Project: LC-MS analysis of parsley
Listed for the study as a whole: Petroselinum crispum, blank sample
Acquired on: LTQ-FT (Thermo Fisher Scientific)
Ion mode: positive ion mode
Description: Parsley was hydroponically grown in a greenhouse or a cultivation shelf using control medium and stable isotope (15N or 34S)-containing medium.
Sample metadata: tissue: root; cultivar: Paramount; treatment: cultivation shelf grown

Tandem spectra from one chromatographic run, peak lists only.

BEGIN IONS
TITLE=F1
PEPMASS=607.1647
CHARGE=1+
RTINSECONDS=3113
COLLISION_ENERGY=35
562.0754 49
561.1973 57
560.3256 57
519.2135 87
517.7216 92
516.9783 73
476.1270 112
475.1247 999
272.0638 46
271.0607 384
END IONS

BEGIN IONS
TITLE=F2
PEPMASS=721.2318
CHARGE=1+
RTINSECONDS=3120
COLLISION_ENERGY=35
691.1068 65
677.0247 22
614.7409 48
610.5753 27
562.0765 45
560.3275 23
559.4650 23
519.5953 23
433.1132 468
271.0604 999
END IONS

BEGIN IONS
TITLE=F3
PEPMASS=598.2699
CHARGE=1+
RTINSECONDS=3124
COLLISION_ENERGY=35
562.9554 88
561.1990 62
469.1816 72
425.0934 999
419.2014 148
407.0826 683
389.0721 349
303.0708 86
249.0608 121
231.0503 150
END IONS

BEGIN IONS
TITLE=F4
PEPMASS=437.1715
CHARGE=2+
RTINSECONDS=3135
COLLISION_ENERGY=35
566.2529 88
399.6554 154
373.1517 268
372.6500 701
364.1477 355
363.6449 999
321.6383 105
321.1370 314
300.1175 228
299.6157 690
END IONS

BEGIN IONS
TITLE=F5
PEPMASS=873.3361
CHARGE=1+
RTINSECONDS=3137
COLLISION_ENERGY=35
855.3301 247
750.2120 63
744.2949 854
743.2820 89
726.2858 999
708.2783 75
615.2524 719
597.2423 462
562.9556 86
519.2151 76
END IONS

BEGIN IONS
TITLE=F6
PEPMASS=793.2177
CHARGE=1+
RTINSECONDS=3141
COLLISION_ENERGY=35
545.1656 57
519.2076 25
519.1130 999
475.1224 30
433.1125 67
271.0597 579
END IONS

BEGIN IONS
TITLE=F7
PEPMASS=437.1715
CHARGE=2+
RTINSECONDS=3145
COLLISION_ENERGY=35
399.6557 104
373.1519 186
372.6501 538
364.6446 77
364.1477 336
363.6450 999
321.1371 186
308.0907 158
300.1172 124
299.6157 424
END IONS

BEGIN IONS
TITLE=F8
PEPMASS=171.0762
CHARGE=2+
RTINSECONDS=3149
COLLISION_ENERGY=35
277.5663 715
270.3541 909
246.4156 601
230.7121 773
143.0817 999
123.3485 803
113.4469 615
106.3939 762
93.4580 682
74.7211 626
END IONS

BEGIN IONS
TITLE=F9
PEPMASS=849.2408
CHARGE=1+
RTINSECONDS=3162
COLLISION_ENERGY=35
831.2438 105
789.8495 73
750.2096 98
747.0967 77
691.1260 141
675.7516 63
562.0737 87
519.2167 126
519.1135 999
271.0599 430
END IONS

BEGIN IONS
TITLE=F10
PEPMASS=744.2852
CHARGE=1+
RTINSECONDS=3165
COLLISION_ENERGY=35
691.1085 923
677.0259 928
671.9644 494
614.3524 761
614.2892 848
612.6495 955
610.5723 725
561.1968 999
519.2125 860
518.4724 459
END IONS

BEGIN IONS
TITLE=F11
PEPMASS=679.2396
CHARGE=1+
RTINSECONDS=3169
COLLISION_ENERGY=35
614.2672 195
612.6527 234
562.9570 373
561.2025 309
560.3256 262
550.2599 999
519.2148 291
517.7192 371
516.9744 341
460.7314 149
END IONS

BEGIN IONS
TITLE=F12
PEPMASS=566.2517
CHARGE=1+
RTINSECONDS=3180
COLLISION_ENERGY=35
562.0735 85
561.2006 87
517.7197 118
436.2003 91
433.1138 999
403.1025 57
388.2129 95
308.0921 57
271.0605 736
259.1696 88
END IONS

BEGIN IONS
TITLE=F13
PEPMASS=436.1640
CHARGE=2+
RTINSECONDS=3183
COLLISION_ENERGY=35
691.0836 212
614.2966 348
564.2381 315
562.9545 272
427.1602 209
371.6430 999
362.6379 593
320.1300 262
308.0914 465
298.6082 281
END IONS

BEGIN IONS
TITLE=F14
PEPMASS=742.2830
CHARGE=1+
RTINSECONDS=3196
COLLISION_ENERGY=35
724.2792 872
649.2512 163
614.7444 291
614.3234 578
595.2335 999
562.0792 191
561.2020 268
519.2136 331
516.9767 322
417.1908 849
END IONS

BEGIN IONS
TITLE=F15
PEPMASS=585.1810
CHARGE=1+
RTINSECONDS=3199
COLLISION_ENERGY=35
562.0772 895
561.2023 624
559.4562 499
519.5881 482
519.2144 744
518.4653 627
516.9767 999
455.2213 875
437.2115 507
394.9266 491
END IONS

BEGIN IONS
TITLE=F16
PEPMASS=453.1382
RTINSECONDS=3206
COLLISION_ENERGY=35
436.6673 103
436.1653 284
414.6613 87
388.1576 126
387.6560 372
379.1530 340
378.6511 999
372.1452 46
336.1434 83
308.0913 426
END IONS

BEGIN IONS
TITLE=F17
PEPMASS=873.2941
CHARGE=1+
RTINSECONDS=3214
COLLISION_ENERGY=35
789.8371 538
747.0918 561
744.2963 487
743.2814 917
691.1088 999
677.0254 637
615.2517 464
565.2434 562
560.3291 551
518.4653 468
END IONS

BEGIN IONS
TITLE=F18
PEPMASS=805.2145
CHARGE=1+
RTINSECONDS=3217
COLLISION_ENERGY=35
748.6490 23
691.1082 39
561.1928 22
557.1667 44
519.1137 999
475.1216 32
433.1139 64
271.0599 520
END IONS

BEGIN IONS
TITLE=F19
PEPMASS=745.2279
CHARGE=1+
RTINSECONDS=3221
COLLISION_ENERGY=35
614.7444 313
614.3449 999
562.9568 610
561.2018 414
560.3246 317
519.2149 619
516.9753 445
481.1374 308
433.1132 334
271.0598 657
END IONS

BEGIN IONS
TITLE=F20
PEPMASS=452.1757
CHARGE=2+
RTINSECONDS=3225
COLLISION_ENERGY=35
691.1273 112
596.2625 112
564.2402 127
562.0754 142
561.1978 115
436.1647 999
387.6566 268
378.6511 710
371.6439 247
308.0916 564
END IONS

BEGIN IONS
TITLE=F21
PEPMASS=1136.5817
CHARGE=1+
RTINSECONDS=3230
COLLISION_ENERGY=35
962.2555 642
789.8213 662
750.2153 610
747.0878 572
691.1031 999
614.7393 634
612.6476 619
519.2162 900
517.7211 910
516.9784 666
END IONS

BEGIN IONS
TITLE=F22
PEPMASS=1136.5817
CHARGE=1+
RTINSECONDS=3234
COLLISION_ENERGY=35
967.4332 654
964.8334 769
962.2453 635
839.1669 318
691.0899 999
673.2232 392
563.8433 361
562.0735 694
561.2037 548
516.9761 663
END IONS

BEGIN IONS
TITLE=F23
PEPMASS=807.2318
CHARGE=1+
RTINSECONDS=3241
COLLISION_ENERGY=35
691.0974 47
563.8398 27
561.2024 33
559.1806 47
519.2144 35
519.1138 999
516.9734 43
475.1215 33
433.1128 70
271.0599 443
END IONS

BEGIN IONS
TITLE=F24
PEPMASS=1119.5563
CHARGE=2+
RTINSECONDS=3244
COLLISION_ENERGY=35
750.2012 558
691.1163 999
614.7442 605
562.0738 644
561.1967 621
560.3221 539
519.2142 421
483.7256 440
481.1345 584
479.8540 489
END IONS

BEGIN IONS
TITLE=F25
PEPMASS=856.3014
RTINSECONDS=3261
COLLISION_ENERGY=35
789.8235 444
748.6473 574
747.0928 518
614.3142 999
561.1994 472
519.2125 725
518.8413 439
516.9768 480
482.1035 399
450.5055 382
END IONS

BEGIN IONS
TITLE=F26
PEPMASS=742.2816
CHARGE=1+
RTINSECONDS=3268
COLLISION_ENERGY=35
724.2775 999
706.2646 215
614.7413 135
614.3040 92
595.2331 338
577.2209 117
563.8403 76
546.2318 104
517.7202 132
481.1387 74
END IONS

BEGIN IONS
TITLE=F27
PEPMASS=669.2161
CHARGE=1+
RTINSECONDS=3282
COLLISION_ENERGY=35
615.7935 276
614.2845 999
610.5721 363
563.8365 320
561.1988 544
520.2117 234
519.2159 706
518.8420 374
516.9761 636
483.0760 238
END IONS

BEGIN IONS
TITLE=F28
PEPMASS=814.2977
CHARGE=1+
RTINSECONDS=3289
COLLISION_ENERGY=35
796.2941 327
685.2588 999
667.2487 862
650.2234 92
649.2384 56
610.2261 325
592.2166 152
564.2443 57
562.9548 69
517.7242 49
END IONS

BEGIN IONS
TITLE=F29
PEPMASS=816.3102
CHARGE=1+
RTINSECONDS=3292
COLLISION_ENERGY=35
798.3091 575
797.2971 292
686.2616 999
685.2599 189
668.2510 723
667.2479 147
614.3174 232
611.2289 290
562.9559 180
517.7203 185
END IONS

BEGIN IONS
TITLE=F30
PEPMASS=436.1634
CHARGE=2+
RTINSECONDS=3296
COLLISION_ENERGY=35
750.2115 51
747.0934 55
590.1580 88
564.2368 75
517.7192 77
398.6483 110
371.6429 350
362.6378 999
320.1300 121
308.0910 326
END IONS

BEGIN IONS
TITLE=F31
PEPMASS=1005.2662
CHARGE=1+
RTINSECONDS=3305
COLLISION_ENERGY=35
975.2643 999
967.4219 217
789.7938 197
748.6485 186
675.7497 160
614.7437 200
614.2912 310
560.3255 160
517.7191 280
516.9757 204
END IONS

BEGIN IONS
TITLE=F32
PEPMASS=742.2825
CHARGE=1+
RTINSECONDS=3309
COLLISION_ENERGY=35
614.2861 999
597.2396 479
579.2261 645
563.8370 324
562.0770 415
561.1995 358
560.3250 315
519.2151 516
517.7206 588
516.9760 429
END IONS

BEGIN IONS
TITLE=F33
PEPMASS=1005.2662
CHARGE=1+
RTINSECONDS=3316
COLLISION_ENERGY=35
975.2594 999
967.4279 364
964.8303 483
962.2502 410
747.0970 385
614.7453 493
614.3032 790
519.2147 508
517.7224 526
516.9753 398
END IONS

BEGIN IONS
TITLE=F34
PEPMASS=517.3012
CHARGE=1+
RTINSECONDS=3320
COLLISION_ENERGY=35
500.2751 46
389.2626 211
388.2588 999
371.2332 43
356.2334 35
339.2067 39
END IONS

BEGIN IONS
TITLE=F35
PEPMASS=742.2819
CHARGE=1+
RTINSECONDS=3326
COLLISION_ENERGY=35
724.2791 918
706.2649 464
614.7416 435
612.2630 946
595.2361 999
577.2231 714
561.2002 454
519.2064 344
517.7192 710
416.2068 759
END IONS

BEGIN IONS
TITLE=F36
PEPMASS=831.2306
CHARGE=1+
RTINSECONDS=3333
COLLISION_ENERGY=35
789.7903 318
750.2111 265
747.0882 337
677.0253 270
562.0768 383
560.3217 248
519.2137 487
519.1150 961
516.9739 366
271.0596 999
END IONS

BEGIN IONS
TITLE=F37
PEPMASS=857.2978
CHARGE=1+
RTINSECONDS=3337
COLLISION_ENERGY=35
843.1044 935
841.1420 392
789.7894 494
675.7471 399
614.7423 999
562.9539 536
561.1960 741
560.3228 851
519.2130 801
481.1358 701
END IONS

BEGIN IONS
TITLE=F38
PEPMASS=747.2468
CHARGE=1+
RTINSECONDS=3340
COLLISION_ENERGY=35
614.2924 231
610.5631 144
585.1987 176
562.9564 226
561.1974 158
560.3245 112
519.2130 215
483.7258 91
433.1133 931
271.0599 999
END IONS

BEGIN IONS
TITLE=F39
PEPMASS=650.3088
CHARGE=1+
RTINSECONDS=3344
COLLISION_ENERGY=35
615.7963 390
614.7433 894
564.7366 430
562.0728 884
561.2048 402
560.3240 366
519.2138 999
516.9739 902
482.1050 480
330.2919 325
END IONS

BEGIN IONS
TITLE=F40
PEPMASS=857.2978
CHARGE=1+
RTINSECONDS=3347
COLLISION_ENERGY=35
843.1121 379
789.8110 608
747.1001 453
677.0375 383
673.2222 412
614.3087 999
562.0742 617
561.1973 460
519.2155 735
394.9182 497
END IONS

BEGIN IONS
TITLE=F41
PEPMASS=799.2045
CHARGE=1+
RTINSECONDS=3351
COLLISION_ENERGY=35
780.2982 471
669.2637 624
651.2532 999
594.2317 230
576.2213 188
566.2358 83
519.2133 41
507.1988 58
489.1891 52
259.1691 100
END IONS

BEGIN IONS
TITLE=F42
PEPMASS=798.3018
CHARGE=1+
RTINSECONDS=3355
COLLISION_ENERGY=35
780.2965 369
669.2634 625
651.2530 999
614.7458 64
594.2312 260
576.2203 215
566.2340 82
517.7197 98
507.2005 73
259.1693 81
END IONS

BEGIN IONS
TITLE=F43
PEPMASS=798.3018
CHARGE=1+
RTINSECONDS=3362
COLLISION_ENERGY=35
780.2988 461
669.2635 717
652.2566 56
651.2531 999
594.2314 245
576.2208 190
566.2356 80
519.2146 50
507.1985 59
259.1693 94
END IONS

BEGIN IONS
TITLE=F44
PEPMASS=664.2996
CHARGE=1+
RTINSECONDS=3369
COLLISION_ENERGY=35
614.7491 541
614.2950 600
610.5633 450
563.8423 500
562.9565 771
561.1976 546
560.3231 520
535.2592 999
519.5917 313
517.2499 370
END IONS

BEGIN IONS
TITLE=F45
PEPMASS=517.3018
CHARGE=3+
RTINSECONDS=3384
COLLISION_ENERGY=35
1127.6503 181
1120.6270 175
964.8372 204
962.2528 225
959.6837 188
750.2087 184
614.3170 235
562.9552 253
473.1213 227
388.2598 999
END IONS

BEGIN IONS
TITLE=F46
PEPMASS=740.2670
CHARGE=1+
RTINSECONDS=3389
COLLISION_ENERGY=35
614.7399 229
614.3154 203
611.2287 999
593.2169 716
575.2114 221
563.8445 178
560.3285 170
520.7193 165
517.7220 347
433.1860 269
END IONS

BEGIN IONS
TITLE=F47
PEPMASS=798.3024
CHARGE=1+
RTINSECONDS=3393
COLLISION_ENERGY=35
789.8087 146
782.2990 278
781.2991 260
747.0806 131
653.2515 937
652.2547 999
651.2485 160
635.2320 153
562.9537 120
561.2004 173
END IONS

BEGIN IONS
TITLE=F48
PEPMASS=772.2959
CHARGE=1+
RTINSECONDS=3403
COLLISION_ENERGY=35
750.2140 681
748.6409 490
643.2546 453
625.2464 392
614.7526 287
560.3278 592
520.3381 438
517.7199 999
516.9759 368
480.4957 475
END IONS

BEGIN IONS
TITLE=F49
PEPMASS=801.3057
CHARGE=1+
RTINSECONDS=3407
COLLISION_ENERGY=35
782.3064 422
748.6569 144
677.0226 98
674.4844 101
653.2548 999
562.9551 144
560.3242 161
520.4680 102
519.2150 144
517.7222 261
END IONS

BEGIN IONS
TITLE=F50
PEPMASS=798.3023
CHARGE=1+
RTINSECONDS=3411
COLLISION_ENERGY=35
780.2980 290
669.2636 274
651.2531 999
633.2401 90
594.2322 71
576.2217 170
507.1981 88
489.1876 59
275.1457 59
259.1692 63
END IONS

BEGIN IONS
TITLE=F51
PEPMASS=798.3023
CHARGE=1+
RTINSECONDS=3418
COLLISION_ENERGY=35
780.2991 392
750.2104 49
651.2533 999
633.2427 105
612.6478 52
594.2330 68
576.2195 142
561.2020 43
517.7199 48
507.1975 56
END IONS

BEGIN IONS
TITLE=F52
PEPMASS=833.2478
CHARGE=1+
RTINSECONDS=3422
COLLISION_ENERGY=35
750.2052 24
748.6516 27
675.7508 25
585.1945 53
561.1979 33
519.2242 27
519.1138 999
483.0791 21
433.1137 64
271.0599 427
END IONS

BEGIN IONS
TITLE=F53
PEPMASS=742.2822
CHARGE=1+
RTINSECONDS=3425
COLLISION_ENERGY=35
724.2772 616
675.7610 34
649.2450 56
613.2433 139
612.6480 35
595.2331 999
562.9549 60
561.1976 57
492.2065 56
449.1639 50
END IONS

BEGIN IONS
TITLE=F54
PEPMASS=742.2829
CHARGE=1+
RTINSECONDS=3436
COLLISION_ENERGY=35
724.2772 750
613.2451 449
612.6502 105
596.2372 74
595.2336 999
561.1999 106
520.7194 81
520.4634 69
517.7216 130
483.0729 66
END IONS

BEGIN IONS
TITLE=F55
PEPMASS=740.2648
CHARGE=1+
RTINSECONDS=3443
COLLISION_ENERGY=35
677.0223 106
675.7568 99
665.2360 190
611.2280 845
593.2181 999
570.1419 99
562.9557 146
562.0764 127
508.2014 120
433.1870 153
END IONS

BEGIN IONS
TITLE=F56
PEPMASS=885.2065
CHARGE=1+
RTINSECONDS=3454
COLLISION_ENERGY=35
843.1003 144
789.8268 150
703.1551 191
677.0302 124
614.7415 199
612.6501 150
519.1141 999
517.7173 162
481.1368 122
271.0599 354
END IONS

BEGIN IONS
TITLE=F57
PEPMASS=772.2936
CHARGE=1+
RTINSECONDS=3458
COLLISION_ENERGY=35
750.2097 277
747.0946 264
675.7523 247
643.2507 313
625.2450 999
614.3256 404
593.2165 544
563.8371 235
562.9552 417
520.4669 215
END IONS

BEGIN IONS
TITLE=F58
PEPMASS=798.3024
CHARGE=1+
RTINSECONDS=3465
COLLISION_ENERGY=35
789.8002 236
780.2914 408
747.0823 227
677.0181 221
673.2230 227
651.2496 999
614.2980 530
612.6479 284
576.2134 187
453.1870 205
END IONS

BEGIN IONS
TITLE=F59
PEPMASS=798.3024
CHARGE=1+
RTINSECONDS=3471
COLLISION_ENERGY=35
781.3011 420
673.2256 65
652.2567 999
651.2540 182
624.2231 68
577.2251 180
562.9539 95
517.7217 109
454.1920 83
275.1459 85
END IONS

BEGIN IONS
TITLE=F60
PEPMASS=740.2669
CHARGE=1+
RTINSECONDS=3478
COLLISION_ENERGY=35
723.2669 145
722.2609 244
665.2382 338
647.2269 140
612.2313 331
611.2275 999
594.2300 417
593.2167 281
570.1397 189
433.1858 237
END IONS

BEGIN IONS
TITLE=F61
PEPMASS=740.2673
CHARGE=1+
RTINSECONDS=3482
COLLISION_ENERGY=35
677.0297 223
615.7934 190
614.7469 278
611.2265 999
593.2121 282
570.1409 168
519.7077 248
517.7184 370
516.9713 179
479.8535 206
END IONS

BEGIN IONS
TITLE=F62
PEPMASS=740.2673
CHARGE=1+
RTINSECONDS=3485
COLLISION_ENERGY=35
666.2404 267
614.2778 261
613.2329 270
612.2319 999
611.2268 173
594.2256 276
571.1448 138
562.9562 165
561.1987 161
560.3262 122
END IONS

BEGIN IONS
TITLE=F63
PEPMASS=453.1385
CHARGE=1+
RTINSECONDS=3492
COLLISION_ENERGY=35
424.2713 25
378.6506 30
320.2225 114
312.1085 67
303.2154 103
302.2118 999
284.2013 59
275.2206 55
274.2167 513
245.0807 40
END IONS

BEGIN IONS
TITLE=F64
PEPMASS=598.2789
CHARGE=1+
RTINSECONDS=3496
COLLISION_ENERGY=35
562.9545 494
560.3226 246
523.2144 263
518.3407 207
517.7216 416
481.1336 222
469.2019 999
468.2258 303
451.1914 481
291.1602 479
END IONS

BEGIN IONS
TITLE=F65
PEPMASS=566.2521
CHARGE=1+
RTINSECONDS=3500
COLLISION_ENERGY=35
562.9542 509
561.2020 468
560.3319 288
548.2430 935
518.0947 240
517.7203 509
480.4922 263
473.2136 513
419.2001 999
388.2092 305
END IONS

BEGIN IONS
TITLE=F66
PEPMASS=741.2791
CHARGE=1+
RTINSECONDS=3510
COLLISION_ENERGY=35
724.2779 113
723.2744 296
612.2421 245
595.2347 322
594.2309 999
576.2210 106
566.2011 86
396.1666 189
379.1401 118
275.1463 94
END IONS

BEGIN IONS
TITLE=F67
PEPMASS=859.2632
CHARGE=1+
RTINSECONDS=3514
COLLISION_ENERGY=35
847.0620 340
846.0576 271
843.0973 402
615.7969 279
614.3001 764
612.6498 246
519.1135 999
517.7222 522
482.1056 235
271.0603 490
END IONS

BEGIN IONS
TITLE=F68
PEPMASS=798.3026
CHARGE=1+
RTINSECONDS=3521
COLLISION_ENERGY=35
781.3024 236
780.2982 542
705.2640 60
669.2635 177
652.2563 406
651.2531 999
577.2251 55
576.2217 139
548.2264 27
506.1556 41
END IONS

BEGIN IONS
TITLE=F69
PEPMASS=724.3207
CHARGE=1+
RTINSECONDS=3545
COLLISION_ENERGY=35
706.2659 848
675.7552 400
614.7442 626
577.2207 626
562.9553 999
560.3271 462
520.3364 389
517.7165 585
483.0771 456
417.2390 654
END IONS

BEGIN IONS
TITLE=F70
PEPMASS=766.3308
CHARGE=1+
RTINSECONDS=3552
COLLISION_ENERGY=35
748.6453 249
748.3228 371
747.0856 300
619.2776 999
614.7402 447
601.2672 951
561.1983 368
560.3207 319
517.7183 477
481.7768 205
END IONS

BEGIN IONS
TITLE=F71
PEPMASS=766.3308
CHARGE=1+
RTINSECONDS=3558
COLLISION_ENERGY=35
750.2134 781
748.6497 577
747.1013 640
621.2868 959
603.2744 801
562.9562 735
561.2026 659
520.7206 591
519.2184 581
517.7213 999
END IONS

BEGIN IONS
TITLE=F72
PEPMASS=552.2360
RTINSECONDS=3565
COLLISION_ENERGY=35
374.2235 285
373.2206 999
372.2170 684
END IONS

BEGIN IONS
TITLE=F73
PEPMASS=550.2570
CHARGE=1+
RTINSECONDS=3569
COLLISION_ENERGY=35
373.2201 276
372.2162 999
END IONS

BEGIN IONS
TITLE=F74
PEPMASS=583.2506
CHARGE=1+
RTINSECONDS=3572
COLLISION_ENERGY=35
564.2387 97
538.2600 67
507.2179 99
453.2065 275
436.1992 85
435.1954 999
350.1790 47
324.0865 64
306.0760 77
274.1037 42
END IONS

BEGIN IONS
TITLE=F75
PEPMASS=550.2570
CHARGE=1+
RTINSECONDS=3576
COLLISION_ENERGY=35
373.2209 209
372.2173 999
END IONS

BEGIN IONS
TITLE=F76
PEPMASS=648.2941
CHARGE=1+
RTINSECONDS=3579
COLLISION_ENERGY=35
614.7495 111
613.6909 98
561.2011 200
560.7621 138
560.3291 121
520.4681 156
519.2524 999
517.7213 337
515.8538 116
480.4970 108
END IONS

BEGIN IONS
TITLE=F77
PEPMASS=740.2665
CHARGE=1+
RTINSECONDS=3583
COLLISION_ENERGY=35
675.7538 226
614.3099 653
611.2291 959
610.2205 321
593.2172 999
592.2155 957
562.9576 496
561.1996 384
520.4657 234
517.7211 374
END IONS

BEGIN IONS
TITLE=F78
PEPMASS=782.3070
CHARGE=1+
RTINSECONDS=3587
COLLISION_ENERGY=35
764.3062 28
707.2797 160
689.2703 28
653.2678 802
636.2402 44
635.2580 999
578.2364 310
561.2060 26
560.2256 157
550.2406 54
END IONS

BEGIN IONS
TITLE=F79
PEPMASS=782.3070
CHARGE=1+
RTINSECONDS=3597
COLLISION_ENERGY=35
764.3184 55
707.2792 161
653.2681 961
635.2580 999
614.3112 64
578.2362 324
562.9563 42
560.2253 141
550.2401 49
490.1784 45
END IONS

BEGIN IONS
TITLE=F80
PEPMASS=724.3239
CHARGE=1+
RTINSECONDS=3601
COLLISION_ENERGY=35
614.3203 999
610.5703 311
595.2348 424
594.2371 330
520.4653 320
519.2159 563
518.8367 316
517.7168 522
481.1327 400
417.2401 585
END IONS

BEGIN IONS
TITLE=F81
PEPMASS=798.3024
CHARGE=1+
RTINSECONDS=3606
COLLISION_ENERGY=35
780.2936 27
669.2604 999
651.2505 154
614.3088 42
612.6466 20
594.2298 278
576.2170 25
566.2356 60
561.1949 20
END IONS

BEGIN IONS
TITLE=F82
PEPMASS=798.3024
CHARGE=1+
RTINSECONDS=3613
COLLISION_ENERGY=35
780.3007 35
669.2626 999
651.2536 174
594.2322 252
566.2362 49
517.7191 20
END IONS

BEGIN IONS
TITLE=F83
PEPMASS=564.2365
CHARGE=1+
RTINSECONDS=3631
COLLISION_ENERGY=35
561.1973 264
560.3250 352
519.5914 179
519.2155 279
518.8400 213
490.2124 238
481.1328 247
456.9183 154
436.1986 999
435.1970 288
END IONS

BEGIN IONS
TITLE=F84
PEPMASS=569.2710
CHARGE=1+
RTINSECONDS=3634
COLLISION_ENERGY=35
551.2639 47
550.2605 999
517.7225 29
475.2283 128
439.2279 101
421.2164 476
403.2060 34
372.2177 104
243.1747 256
203.0486 50
END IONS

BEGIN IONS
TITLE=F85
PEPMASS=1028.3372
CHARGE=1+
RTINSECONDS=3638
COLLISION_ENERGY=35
1010.3370 999
881.2925 562
806.2598 191
736.1932 882
661.1592 145
614.3121 204
607.1497 726
562.9595 141
538.1290 147
532.1194 119
END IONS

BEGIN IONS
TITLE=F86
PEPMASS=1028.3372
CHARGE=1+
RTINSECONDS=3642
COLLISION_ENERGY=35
1011.3392 143
1010.3370 999
899.3051 444
881.2921 531
806.2582 170
736.1932 933
607.1498 786
566.1049 126
538.1305 149
532.1182 151
END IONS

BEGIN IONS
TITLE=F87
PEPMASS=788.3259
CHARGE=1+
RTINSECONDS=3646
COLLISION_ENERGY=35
756.3064 397
659.2866 920
641.2742 499
627.2593 999
623.2652 338
609.2489 808
591.2363 189
577.2234 235
562.9563 135
431.2016 257
END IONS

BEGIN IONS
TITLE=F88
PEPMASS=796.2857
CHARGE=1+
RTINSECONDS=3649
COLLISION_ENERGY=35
789.8004 77
750.2065 107
667.2480 999
649.2374 288
612.6475 101
592.2156 827
575.1817 80
574.2067 146
561.1991 95
517.7194 134
END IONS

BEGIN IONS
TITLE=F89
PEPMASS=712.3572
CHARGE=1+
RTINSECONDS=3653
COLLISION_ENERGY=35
675.7643 315
615.7882 347
614.2924 999
612.6483 363
583.2883 502
562.9546 732
560.3288 405
520.7182 381
518.4623 309
517.7204 606
END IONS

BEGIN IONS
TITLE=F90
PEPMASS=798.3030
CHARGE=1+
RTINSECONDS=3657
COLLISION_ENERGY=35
780.2950 34
669.2612 999
651.2523 159
614.3005 42
594.2302 280
577.2037 49
576.2209 36
566.2322 36
562.9526 35
491.2207 86
END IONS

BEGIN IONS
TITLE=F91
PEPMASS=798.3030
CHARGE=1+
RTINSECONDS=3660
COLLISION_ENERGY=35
723.2742 74
670.2674 346
669.2631 999
652.2564 47
651.2526 119
595.2354 96
594.2318 265
577.2015 38
576.2200 42
491.2222 78
END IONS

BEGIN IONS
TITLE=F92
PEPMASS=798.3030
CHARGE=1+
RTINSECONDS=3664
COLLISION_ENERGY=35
781.3033 41
750.2087 32
670.2674 999
669.2630 161
652.2557 138
614.2928 61
595.2353 230
594.2330 61
578.2106 38
492.2250 51
END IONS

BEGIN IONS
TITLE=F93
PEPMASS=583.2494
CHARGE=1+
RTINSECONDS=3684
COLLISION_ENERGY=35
564.2389 999
562.9563 206
508.2109 154
453.2075 403
435.1956 816
417.1865 132
379.1687 198
309.1526 225
306.0763 132
274.1036 277
END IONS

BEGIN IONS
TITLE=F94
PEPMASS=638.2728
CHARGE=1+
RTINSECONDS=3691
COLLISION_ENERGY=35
621.2673 779
620.2635 906
492.2237 774
491.2205 999
474.2130 818
473.2095 992
405.1921 186
404.1886 332
251.0693 258
217.0814 427
END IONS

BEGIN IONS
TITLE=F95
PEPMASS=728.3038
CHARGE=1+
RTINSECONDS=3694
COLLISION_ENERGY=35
710.2973 518
675.7543 407
644.2653 644
614.2988 999
612.6453 398
561.1977 560
517.7186 695
480.4921 330
274.0924 343
238.0713 353
END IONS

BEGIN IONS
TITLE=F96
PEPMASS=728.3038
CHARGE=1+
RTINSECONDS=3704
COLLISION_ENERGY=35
710.2981 999
692.2880 258
644.2646 865
612.6495 215
561.1968 254
517.7201 370
437.2097 392
419.2009 326
274.0921 352
238.0714 185
END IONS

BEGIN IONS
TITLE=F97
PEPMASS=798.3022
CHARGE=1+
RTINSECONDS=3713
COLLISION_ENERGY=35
789.7950 259
651.2511 999
614.2955 642
561.1999 257
560.3250 304
520.7136 167
519.2156 223
517.7203 453
483.0772 175
482.1035 204
END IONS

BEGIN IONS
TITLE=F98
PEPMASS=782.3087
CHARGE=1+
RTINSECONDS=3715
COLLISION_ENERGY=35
750.2087 603
747.0958 390
653.2673 449
614.2924 999
612.6499 448
562.9557 902
561.2003 651
519.2184 462
517.7214 600
488.1442 449
END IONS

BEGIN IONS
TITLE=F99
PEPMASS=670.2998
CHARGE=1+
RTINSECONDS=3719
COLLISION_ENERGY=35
651.2550 887
614.2770 999
612.6581 368
611.6098 249
562.9557 747
560.3267 384
519.2153 305
517.3513 255
482.1016 252
481.1400 266
END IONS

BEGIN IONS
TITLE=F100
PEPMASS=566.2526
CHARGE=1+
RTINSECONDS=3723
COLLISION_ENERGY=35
563.8364 491
562.0751 287
561.1984 462
550.2493 604
520.4665 270
519.2146 511
517.7189 999
482.1015 366
480.7129 295
421.1994 294
END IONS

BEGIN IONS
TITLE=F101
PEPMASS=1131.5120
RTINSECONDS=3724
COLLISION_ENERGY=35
964.8287 556
789.7849 999
561.1983 794
560.3264 595
519.9617 469
519.7219 435
518.4667 349
517.7214 928
515.9048 377
482.1000 655
END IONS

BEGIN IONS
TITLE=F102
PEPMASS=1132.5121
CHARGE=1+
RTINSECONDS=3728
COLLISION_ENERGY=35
1127.6608 519
1125.8792 333
1124.1163 504
967.4337 484
964.8323 343
747.0892 418
675.7579 408
614.7452 505
614.3022 999
563.8364 342
END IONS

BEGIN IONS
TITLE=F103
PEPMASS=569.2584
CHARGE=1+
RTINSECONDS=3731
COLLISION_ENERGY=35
562.0716 404
560.3235 614
520.2167 326
519.2111 300
518.8342 446
517.7190 999
483.0742 481
482.1032 419
481.7814 333
479.8510 315
END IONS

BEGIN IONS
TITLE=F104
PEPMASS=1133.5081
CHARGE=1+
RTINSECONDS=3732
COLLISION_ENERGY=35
1105.7159 655
959.6824 791
843.1021 911
789.8053 681
614.7457 755
614.3011 596
563.8397 486
560.3235 488
519.2166 553
517.7220 999
END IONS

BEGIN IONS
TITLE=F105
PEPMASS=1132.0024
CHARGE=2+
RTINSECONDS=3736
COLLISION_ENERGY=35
1690.0682 444
967.4384 534
964.8292 622
962.2510 415
789.8107 598
750.2138 534
747.0893 538
614.7445 692
614.3050 999
517.7190 731
END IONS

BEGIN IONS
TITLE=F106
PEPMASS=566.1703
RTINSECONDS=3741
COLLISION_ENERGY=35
549.2448 213
548.2419 999
437.2091 172
420.2021 140
419.1991 966
404.1884 620
401.1887 790
316.1723 284
275.1457 208
273.1305 221
END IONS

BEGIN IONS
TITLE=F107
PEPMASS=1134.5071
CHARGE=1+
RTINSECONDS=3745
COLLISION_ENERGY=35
1120.6290 615
964.8331 716
962.2521 828
959.6871 612
789.8322 531
677.0177 478
614.3085 932
560.3215 508
519.2127 508
517.7211 999
END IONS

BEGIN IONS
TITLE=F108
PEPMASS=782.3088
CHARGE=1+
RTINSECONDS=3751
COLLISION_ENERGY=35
653.2670 999
635.2568 70
584.2462 119
578.2347 86
525.2383 66
509.2141 110
506.1546 93
488.1428 75
455.2031 132
327.1735 161
END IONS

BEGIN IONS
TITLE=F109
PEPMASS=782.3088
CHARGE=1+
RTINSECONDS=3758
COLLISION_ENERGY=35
654.2719 412
653.2681 999
636.2625 25
635.2580 70
584.2468 65
578.2367 66
509.2147 59
455.2039 84
327.1739 118
327.1368 26
END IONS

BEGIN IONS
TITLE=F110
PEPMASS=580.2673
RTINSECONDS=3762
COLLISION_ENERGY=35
562.2526 455
561.2036 832
560.7603 568
560.3250 456
524.3543 787
520.7164 559
520.3456 452
519.2149 727
517.7218 999
483.0804 526
END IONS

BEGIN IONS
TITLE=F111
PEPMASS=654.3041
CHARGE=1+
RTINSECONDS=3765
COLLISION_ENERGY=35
636.2976 768
614.3186 650
561.1980 475
519.2164 405
517.7226 494
507.2531 382
419.2008 999
401.1893 804
273.1314 364
218.1021 525
END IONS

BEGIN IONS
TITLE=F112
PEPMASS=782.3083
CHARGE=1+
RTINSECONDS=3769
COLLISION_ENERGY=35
750.2095 113
655.2683 175
654.2726 999
653.2694 199
636.2601 74
614.7383 75
585.2523 107
562.9552 142
517.7228 129
482.1033 70
END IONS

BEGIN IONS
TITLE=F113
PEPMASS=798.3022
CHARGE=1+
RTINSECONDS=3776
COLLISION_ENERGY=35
669.2610 657
668.2508 955
667.2473 125
651.2544 999
650.2418 349
593.2197 154
576.2234 135
575.2091 165
562.9530 175
561.1995 134
END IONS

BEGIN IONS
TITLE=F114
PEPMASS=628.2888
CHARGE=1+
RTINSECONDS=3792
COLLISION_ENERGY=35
614.7430 497
614.3021 431
596.2660 999
564.2397 596
561.1964 306
560.3253 295
520.7127 244
519.2161 375
517.7194 446
435.1990 229
END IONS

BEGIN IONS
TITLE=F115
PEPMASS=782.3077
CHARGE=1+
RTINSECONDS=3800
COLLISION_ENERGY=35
653.2683 999
635.2586 206
614.3303 42
584.2484 49
578.2360 126
562.9545 43
560.2248 42
509.2157 61
455.2029 68
327.1737 57
END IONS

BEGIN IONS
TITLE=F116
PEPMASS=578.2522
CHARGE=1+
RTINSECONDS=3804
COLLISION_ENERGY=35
560.2459 897
485.2120 295
449.2119 630
431.2001 774
416.1902 365
413.1901 999
328.2278 175
287.1469 317
285.1311 756
234.1130 257
END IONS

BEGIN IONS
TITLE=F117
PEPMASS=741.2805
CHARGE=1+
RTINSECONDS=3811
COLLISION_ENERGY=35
614.7425 35
614.3159 76
612.2422 999
595.2137 36
594.2316 996
561.1956 33
560.3203 31
550.2410 70
517.7221 43
491.2228 31
END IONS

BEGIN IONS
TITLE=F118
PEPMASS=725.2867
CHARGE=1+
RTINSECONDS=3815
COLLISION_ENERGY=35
707.2750 47
614.3235 57
596.2478 999
578.2371 49
527.2263 49
517.7206 36
449.1348 132
431.1252 44
320.0916 65
277.1623 125
END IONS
